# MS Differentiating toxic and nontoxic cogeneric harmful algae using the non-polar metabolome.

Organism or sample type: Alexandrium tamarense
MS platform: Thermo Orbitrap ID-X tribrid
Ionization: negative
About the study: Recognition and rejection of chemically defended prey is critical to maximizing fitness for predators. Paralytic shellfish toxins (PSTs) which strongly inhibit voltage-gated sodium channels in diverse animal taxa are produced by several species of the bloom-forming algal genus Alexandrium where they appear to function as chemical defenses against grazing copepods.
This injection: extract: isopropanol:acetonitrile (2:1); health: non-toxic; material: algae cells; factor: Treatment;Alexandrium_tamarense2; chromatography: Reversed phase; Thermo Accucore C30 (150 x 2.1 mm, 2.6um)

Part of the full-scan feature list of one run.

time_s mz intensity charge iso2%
129 536.360 2.8e5 - -
129 525.381 2.6e5 - -
129 1305.710 2.4e5 1 46
129 558.192 2.3e5 - -
129 469.390 2.2e5 - -
129 325.184 2.1e5 - -
129 413.364 1.9e5 - -
129 697.362 1.5e5 - -
129 385.238 1.4e5 - -
129 739.365 1.3e5 - -
129 653.463 1.3e5 - -
130 453.359 5.6e5 - -
130 852.477 5.2e5 - -
130 377.236 4.9e5 1 -
130 441.359 3.8e5 1 -
130 501.267 3.6e5 1 -
130 863.447 3.1e5 - -
130 539.396 3.0e5 1 -
130 765.410 2.1e5 1 -
130 1005.507 1.9e5 1 -
130 465.305 1.9e5 - -
130 353.306 1.9e5 - -
130 797.540 1.8e5 - -
130 706.380 1.8e5 - -
130 724.408 1.8e5 - -
130 565.410 1.7e5 - -
130 1062.545 1.5e5 2 -
130 969.504 1.3e5 1 -
130 972.511 1.2e5 - -
130 789.425 1.1e5 - -
130 788.496 2.8e5 1 -
130 485.385 2.5e5 - -
130 505.354 2.1e5 - -
130 513.417 1.3e5 - -
130 879.431 1.3e5 - -
130 769.399 1.3e5 - -
131 879.478 5.8e5 1 -
131 381.301 4.9e5 - -
131 527.300 2.6e5 - -
131 564.344 2.6e5 1 -
131 723.399 2.3e5 1 -
131 497.295 1.9e5 - -
131 583.315 1.5e5 - -
131 795.274 1.5e5 - -
131 637.372 1.4e5 - -
131 468.334 1.3e5 - -
131 429.301 1.3e5 - -
131 383.317 5.0e5 1 -
131 379.252 3.8e5 - -
131 961.517 3.2e5 1 -
131 489.302 3.0e5 - -
131 413.339 2.9e5 - -
131 548.382 2.3e5 - -
131 439.274 2.2e5 - -
131 562.111 2.0e5 - -
131 918.990 2.0e5 - -
131 1283.546 1.8e5 1 -
131 724.911 1.6e5 - -
131 966.541 1.5e5 - -
131 564.108 1.5e5 - -
131 355.321 1.4e5 - -
131 787.428 1.3e5 - -
131 499.401 1.3e5 - -
131 1061.466 1.2e5 - -
132 369.207 5.5e5 1 -
132 562.323 4.9e5 1 -
132 909.409 3.5e5 1 -
132 1726.068 3.4e5 1 50
132 755.426 3.0e5 - -
132 560.380 2.7e5 - -
132 299.099 2.4e5 - -
132 1680.062 1.4e5 - -
132 923.388 1.2e5 - -
132 301.217 6.9e5 - -
132 767.426 6.3e5 1 -
132 401.143 5.2e5 - -
132 521.361 1.6e5 - -
132 441.301 1.4e5 - -
132 777.456 1.2e5 - -
133 1415.785 3.6e5 1 -
133 847.452 2.7e5 1 -
133 703.338 2.6e5 1 -
133 1023.069 1.6e5 - -
133 954.501 1.2e5 - -
133 563.343 5.2e5 - -
133 172.832 4.8e5 - -
133 881.449 4.6e5 1 30
133 423.348 3.6e5 - -
133 1432.811 3.1e5 1 -
133 1028.605 3.0e5 - -
133 667.403 2.4e5 2 -
133 594.349 1.8e5 - -
133 176.826 1.6e5 - -
133 483.300 1.5e5 - -
133 197.808 1.3e5 - -
133 200.859 1.2e5 - -
133 439.262 1.2e5 - -
134 748.431 7.5e5 1 -
134 795.457 7.3e5 1 -
134 404.302 6.7e5 1 -
134 708.887 6.1e5 2 -
134 711.231 5.2e5 1 -
134 174.829 5.1e5 - -
134 339.232 4.9e5 1 -
134 853.478 4.2e5 1 56
134 657.404 3.7e5 - -
134 1756.115 3.7e5 1 45
134 383.259 2.7e5 - -
134 727.226 2.6e5 - -
134 174.827 2.4e5 - -
134 1710.110 2.4e5 1 -
134 881.494 1.9e5 1 -
134 956.517 1.8e5 1 -
134 718.379 1.8e5 2 -
134 429.265 1.8e5 - -
134 553.335 1.7e5 - -
134 839.441 1.6e5 1 -
134 765.380 1.2e5 - -
135 365.236 7.5e5 - -
135 757.435 7.4e5 - -
135 907.510 7.2e5 1 -
135 658.372 6.9e5 1 -
135 816.512 6.8e5 1 -
135 394.273 5.9e5 - -
135 401.268 4.6e5 - -
135 699.195 4.4e5 1 -
135 891.515 3.7e5 1 -
135 378.142 3.0e5 - -
135 926.600 2.7e5 1 -
135 375.148 2.6e5 - -
135 358.296 2.3e5 - -
135 912.549 2.2e5 1 -
135 818.543 2.0e5 - -
135 651.484 1.8e5 - -
135 1071.531 1.8e5 1 -
135 655.388 1.6e5 - -
135 396.270 1.6e5 - -
135 725.428 1.3e5 - -
135 771.415 1.2e5 - -
135 909.478 1.2e5 - -
135 915.515 3.3e5 1 -
135 905.530 3.0e5 - -
135 782.439 2.8e5 - -
135 564.354 2.1e5 - -
135 789.381 1.5e5 - -
135 913.938 1.5e5 - -
135 865.543 1.4e5 - -
135 702.430 1.4e5 - -
135 518.280 1.3e5 - -
135 759.445 1.2e5 - -
135 785.461 1.2e5 - -
136 277.218 6.3e5 1 -
136 882.574 5.6e5 1 -
136 797.473 3.2e5 1 -
136 713.389 3.1e5 1 -
136 355.285 2.9e5 - -
136 511.305 2.4e5 - -
136 897.570 2.4e5 1 -
136 685.398 2.3e5 2 -
136 829.465 1.9e5 - -
136 974.585 1.9e5 - -
136 1033.539 1.7e5 - -
136 1465.970 1.5e5 - -
136 814.533 1.1e5 - -
136 723.417 3.9e5 1 -
136 482.349 3.3e5 - -
136 641.406 3.2e5 - -
136 837.468 1.9e5 - -
137 552.332 5.5e5 - -
137 629.322 5.5e5 1 -
137 384.312 5.4e5 1 -
137 1335.827 4.0e5 1 -
137 299.259 3.6e5 - -
137 498.306 3.5e5 - -
137 447.308 2.8e5 - -
137 549.323 2.4e5 - -
137 755.382 2.1e5 2 -
137 782.470 1.8e5 - -
137 478.391 1.7e5 - -
137 835.441 1.1e5 - -
137 710.358 4.8e5 1 -
137 672.388 2.5e5 - -
137 622.417 2.0e5 - -
137 684.388 1.7e5 - -
137 719.438 1.2e5 - -
138 729.491 2.2e5 - -
138 379.234 1.5e5 - -
138 447.327 1.3e5 - -
138 878.522 1.3e5 - -
138 437.364 4.6e5 1 -
138 897.533 4.0e5 1 -
138 586.351 3.6e5 - -
138 509.362 3.5e5 - -
138 567.426 3.1e5 1 -
138 409.263 3.0e5 - -
138 455.375 2.9e5 - -
138 471.333 2.9e5 - -
138 839.564 2.7e5 1 -
138 373.296 2.6e5 - -
138 555.426 2.4e5 - -
138 597.437 2.2e5 - -
138 989.548 2.2e5 - -
138 741.354 2.1e5 - -
138 893.494 2.1e5 - -
138 449.364 2.0e5 - -
138 761.461 1.8e5 - -
138 631.319 1.8e5 - -
138 553.389 1.7e5 - -
138 599.452 1.7e5 - -
138 413.327 1.7e5 - -
138 816.527 1.5e5 - -
138 588.348 1.5e5 - -
138 771.469 1.5e5 - -
138 329.270 1.5e5 - -
138 906.534 1.4e5 - -
138 702.480 1.4e5 - -
138 835.488 1.4e5 - -
138 896.556 1.2e5 - -
138 897.445 1.2e5 - -
138 593.442 1.2e5 - -
138 711.505 1.1e5 - -
139 873.504 6.9e5 - -
139 524.360 6.5e5 1 -
139 447.297 6.4e5 1 -
139 395.317 5.1e5 1 -
139 593.346 4.6e5 - -
139 539.433 4.5e5 1 -
139 231.932 4.1e5 - -
139 425.327 3.7e5 - -
139 581.442 3.7e5 1 -
139 497.422 3.5e5 - -
139 791.397 3.2e5 1 -
139 519.370 3.2e5 - -
139 377.282 3.1e5 - -
139 502.376 2.7e5 - -
139 328.127 2.5e5 - -
139 844.631 2.4e5 - -
139 789.493 2.4e5 1 -
139 437.268 2.4e5 - -
139 569.442 2.3e5 - -
139 385.296 1.9e5 - -
139 611.452 1.8e5 - -
139 919.531 1.8e5 - -
139 1485.983 1.7e5 - -
139 361.251 1.7e5 - -
139 514.167 1.6e5 - -
139 325.184 1.4e5 - -
139 667.515 1.4e5 - -
140 887.483 7.2e5 1 -
140 643.421 7.1e5 1 -
140 421.309 5.8e5 - -
140 656.333 4.9e5 - -
140 465.336 4.7e5 - -
140 767.462 3.8e5 1 41
140 758.439 3.6e5 - -
140 453.290 3.5e5 - -
140 428.159 3.5e5 - -
140 619.361 3.2e5 - -
140 733.392 3.2e5 2 -
140 890.564 3.1e5 - -
140 589.353 2.8e5 - -
140 409.278 2.7e5 - -
140 425.164 2.6e5 - -
140 449.312 2.4e5 - -
140 637.468 2.2e5 - -
140 437.258 2.2e5 - -
140 363.209 2.1e5 - -
140 882.538 2.0e5 - -
140 512.360 2.0e5 - -
140 439.283 1.8e5 - -
140 971.518 1.7e5 1 -
140 717.425 1.7e5 - -
140 752.446 1.6e5 - -
140 502.331 1.5e5 - -
140 714.462 1.4e5 - -
140 866.482 7.8e5 1 -
140 912.935 7.0e5 - -
140 781.436 5.6e5 - -
140 962.932 5.1e5 - -
140 817.412 3.6e5 1 43
140 777.446 3.6e5 1 -
140 1025.489 2.6e5 1 -
140 823.446 2.3e5 - -
140 653.427 2.3e5 - -
140 794.416 2.2e5 - -
140 172.832 1.8e5 - -
140 1365.977 1.8e5 - -
140 718.475 1.5e5 - -
140 513.344 1.4e5 - -
140 667.479 1.2e5 - -
140 446.132 1.1e5 - -
141 170.833 7.6e5 - -
141 168.836 4.8e5 - -
141 411.359 3.9e5 - -
141 669.377 3.9e5 - -
141 931.471 3.3e5 1 -
141 855.559 2.6e5 - -
141 794.445 1.7e5 - -
141 717.378 1.6e5 - -
141 927.544 1.6e5 - -
141 174.829 1.4e5 - -
141 819.469 1.3e5 - -
141 921.495 1.2e5 - -
141 837.548 4.6e5 1 -
141 172.830 3.3e5 - -
141 779.462 3.2e5 1 -
141 667.421 3.2e5 - -
141 753.459 2.7e5 - -
141 691.409 1.5e5 - -
142 373.194 3.0e5 - -
142 353.142 2.7e5 - -
142 861.420 2.4e5 - -
142 940.580 2.4e5 - -
142 1038.567 2.3e5 - -
142 954.632 1.9e5 - -
142 891.567 1.8e5 - -
142 707.546 1.8e5 - -
142 399.010 1.2e5 - -
142 377.268 7.6e5 - -
142 895.545 3.5e5 - -
142 793.412 2.7e5 - -
142 894.596 2.3e5 1 -
142 376.271 2.1e5 - -
142 719.394 1.9e5 - -
142 916.561 1.8e5 - -
142 926.597 1.3e5 - -
143 429.286 7.0e5 1 -
143 497.349 5.5e5 1 -
143 349.241 5.0e5 - -
143 793.441 4.4e5 - -
143 607.385 2.4e5 - -
143 881.509 2.0e5 - -
143 856.562 1.8e5 - -
143 851.462 1.7e5 - -
143 854.564 1.2e5 - -
143 969.504 6.5e5 1 -
143 853.543 6.0e5 1 -
143 443.302 5.4e5 - -
143 765.446 5.2e5 1 65
143 643.338 4.2e5 - -
143 772.441 4.2e5 - -
143 826.445 4.0e5 - -
143 761.461 3.9e5 - -
143 441.359 3.8e5 - -
143 687.393 3.7e5 - -
143 523.401 3.6e5 1 -
143 463.380 2.8e5 - -
143 751.443 2.7e5 - -
143 427.201 2.6e5 - -
143 864.439 2.3e5 - -
143 539.360 2.2e5 - -
143 908.574 1.9e5 - -
143 905.494 1.9e5 - -
143 713.464 1.7e5 - -
143 702.462 1.7e5 - -
143 881.538 1.6e5 - -
143 899.549 1.6e5 - -
143 755.474 1.6e5 - -
143 566.450 1.5e5 - -
143 645.377 1.4e5 - -
144 909.525 7.0e5 1 -
144 455.302 6.9e5 - -
144 566.328 6.9e5 - -
144 842.491 6.8e5 1 -
144 883.510 6.7e5 1 -
144 481.391 6.3e5 1 -
144 921.525 5.6e5 1 -
144 675.425 5.2e5 2 -
144 509.362 4.8e5 - -
144 551.433 4.7e5 1 -
144 567.462 4.6e5 1 -
144 493.391 4.5e5 - -
144 872.489 4.3e5 - -
144 537.417 4.2e5 - -
144 465.395 4.2e5 1 -
144 885.569 4.1e5 1 -
144 759.451 3.9e5 1 -
144 757.420 3.5e5 1 -
144 398.328 3.4e5 - -
144 527.433 3.4e5 - -
144 891.536 3.4e5 - -
144 856.580 3.1e5 - -
144 507.406 3.0e5 1 -
144 487.299 2.9e5 - -
144 521.422 2.9e5 - -
144 927.493 2.8e5 - -
144 669.437 2.8e5 - -
144 380.280 2.8e5 - -
144 951.493 2.7e5 1 -
144 583.457 2.6e5 1 -
144 685.466 2.4e5 - -
144 579.462 2.3e5 - -
144 621.473 2.3e5 - -
144 881.449 2.3e5 - -
144 611.489 2.3e5 - -
144 607.457 2.2e5 - -
144 455.338 2.2e5 - -
144 781.477 2.2e5 - -
144 714.443 2.0e5 - -
144 607.361 1.9e5 - -
